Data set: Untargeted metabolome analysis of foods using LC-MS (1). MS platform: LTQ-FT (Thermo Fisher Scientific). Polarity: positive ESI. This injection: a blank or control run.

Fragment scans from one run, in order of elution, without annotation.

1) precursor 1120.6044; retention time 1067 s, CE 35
300.667 26
1020.437 100
1047.920 26

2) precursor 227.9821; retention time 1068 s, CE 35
186.917 100
210.078 3

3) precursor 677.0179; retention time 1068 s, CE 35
529.120 72
630.723 100
650.710 75

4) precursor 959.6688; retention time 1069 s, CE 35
541.767 41
717.818 11
923.625 35
945.134 100

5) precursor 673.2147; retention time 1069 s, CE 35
175.178 9
632.031 100
654.949 67
659.579 62

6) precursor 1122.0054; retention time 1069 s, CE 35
366.307 2
545.940 3
567.469 3
583.715 3
655.478 3
666.312 11
678.159 3
767.157 5
768.005 3
778.228 7
779.216 4
789.929 6
878.148 13
879.090 4
890.161 10
990.189 100
991.051 11
1103.224 4

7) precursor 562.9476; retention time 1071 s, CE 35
227.051 71
474.399 18
480.900 100
495.992 53
503.788 76
522.061 22
537.721 50
543.847 12
544.803 23

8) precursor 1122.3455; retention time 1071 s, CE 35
415.296 9
644.941 9
653.916 8
665.893 9
667.330 27
757.923 5
766.182 14
778.049 29
790.078 17
795.418 5
866.017 5
870.242 4
878.127 44
879.157 43
890.000 97
891.128 51
990.045 100
991.075 22

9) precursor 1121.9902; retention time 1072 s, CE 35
398.392 12
555.280 5
567.384 7
665.899 2
766.094 23
766.942 10
778.132 25
778.924 6
787.400 21
790.055 4
872.692 9
878.166 8
890.129 50
891.188 15
969.878 3
990.088 71
990.924 33
1122.001 100

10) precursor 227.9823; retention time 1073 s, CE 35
123.231 7
186.931 100
210.052 8

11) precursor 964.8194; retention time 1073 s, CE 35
534.397 83
815.929 100
961.151 48

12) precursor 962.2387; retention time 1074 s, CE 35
378.775 100
797.276 36
919.545 94
924.939 41
